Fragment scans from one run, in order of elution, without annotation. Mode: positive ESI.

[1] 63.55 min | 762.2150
BEGIN PEAKS
m=183.9761 i=100
m=185.0079 i=13
m=280.9697 i=31
m=282.0062 i=23
m=282.9767 i=38
m=283.9403 i=12
m=431.0640 i=21
m=432.0926 i=14
m=433.0305 i=18
m=505.0676 i=38
m=506.0713 i=25
m=507.0515 i=44
m=577.5619 i=11
m=620.6252 i=14
END PEAKS

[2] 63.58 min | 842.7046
BEGIN PEAKS
m=503.7918 i=27
m=572.6158 i=28
m=576.4151 i=17
m=703.8839 i=16
m=718.5645 i=31
m=749.6189 i=16
m=757.7041 i=42
m=783.6509 i=61
m=784.6958 i=22
m=787.5701 i=22
m=799.6082 i=19
m=823.9900 i=22
m=824.7698 i=100
m=825.8035 i=67
END PEAKS

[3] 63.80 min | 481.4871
BEGIN PEAKS
m=389.4064 i=4
m=391.4803 i=2
m=406.3757 i=8
m=407.3776 i=17
m=425.4215 i=7
m=426.4098 i=50
m=427.4122 i=100
m=428.1053 i=3
END PEAKS

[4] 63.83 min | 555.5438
BEGIN PEAKS
m=249.2000 i=24
m=371.2625 i=19
m=385.3738 i=18
m=413.4481 i=19
m=429.1997 i=21
m=438.3202 i=21
m=439.1946 i=22
m=481.2887 i=54
m=498.1999 i=24
m=499.2052 i=33
m=505.7605 i=17
m=519.3804 i=31
m=537.3076 i=63
m=538.4094 i=100
END PEAKS

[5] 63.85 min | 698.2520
BEGIN PEAKS
m=147.0652 i=5
m=149.0446 i=61
m=167.0551 i=10
m=207.0318 i=6
m=209.0108 i=4
m=221.0839 i=100
m=225.0425 i=76
m=239.0944 i=42
m=281.0506 i=33
m=295.1025 i=38
m=299.0611 i=37
m=313.1130 i=5
m=355.0688 i=9
m=369.1211 i=14
END PEAKS

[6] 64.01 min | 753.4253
BEGIN PEAKS
m=339.9362 i=20
m=361.3608 i=31
m=379.3238 i=100
m=380.0052 i=3
m=392.3792 i=2
m=736.2419 i=39
END PEAKS

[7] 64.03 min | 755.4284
BEGIN PEAKS
m=340.0933 i=14
m=341.1498 i=12
m=341.9868 i=14
m=361.4016 i=25
m=363.3746 i=20
m=379.4330 i=100
m=380.3568 i=44
m=381.3906 i=79
m=657.6736 i=7
m=695.5763 i=11
m=696.6450 i=5
m=697.6288 i=9
m=737.2207 i=15
m=738.2284 i=83
END PEAKS

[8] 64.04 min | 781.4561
BEGIN PEAKS
m=265.2639 i=52
m=414.2751 i=25
m=525.7157 i=29
m=539.5281 i=25
m=541.2654 i=30
m=601.8414 i=51
m=619.7092 i=37
m=673.6056 i=30
m=680.6467 i=35
m=722.8135 i=24
m=750.8844 i=24
m=758.4869 i=37
m=763.8857 i=100
m=765.0460 i=27
END PEAKS

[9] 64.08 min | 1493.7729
BEGIN PEAKS
m=597.5250 i=24
m=623.5287 i=24
m=847.5342 i=4
m=853.4608 i=3
m=871.4539 i=100
m=872.4856 i=3
m=873.4900 i=4
m=879.4618 i=7
m=895.4238 i=8
m=896.8143 i=7
m=897.4568 i=96
m=898.3447 i=3
m=921.4376 i=8
END PEAKS

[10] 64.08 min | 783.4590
BEGIN PEAKS
m=146.9815 i=16
m=164.0083 i=14
m=184.0729 i=100
m=185.0763 i=10
m=188.8448 i=3
m=189.9781 i=3
m=264.2691 i=6
m=357.2779 i=4
m=578.5088 i=5
m=600.5053 i=14
m=620.6039 i=4
m=724.4871 i=7
m=740.5650 i=16
m=766.6403 i=4
END PEAKS

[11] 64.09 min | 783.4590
BEGIN PEAKS
m=336.1009 i=13
m=480.3473 i=11
m=578.8092 i=13
m=591.7488 i=9
m=603.5831 i=100
m=621.6817 i=62
m=683.9188 i=11
m=700.6667 i=13
m=724.5953 i=69
m=740.6757 i=24
m=764.7355 i=19
m=765.7047 i=78
m=766.6405 i=83
m=767.2909 i=10
END PEAKS

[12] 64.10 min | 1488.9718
BEGIN PEAKS
m=847.4882 i=23
m=848.5077 i=53
m=849.5101 i=23
m=873.4857 i=35
m=874.8405 i=22
m=875.5488 i=78
m=893.5302 i=100
m=897.5735 i=65
m=1187.2227 i=20
m=1234.1434 i=22
m=1428.4662 i=20
m=1431.1686 i=24
m=1445.9810 i=27
m=1471.0605 i=48
END PEAKS

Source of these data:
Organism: Mus musculus
MS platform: LTQ Orbitrap Velos
Strain: C57BL/6J
Extract: MPLEx chloroform/methanol, lipid phase
Material: brain cortex
Treatment: wild-type West Nile virus
Method: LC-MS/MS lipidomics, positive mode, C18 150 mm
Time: 4 days
Study: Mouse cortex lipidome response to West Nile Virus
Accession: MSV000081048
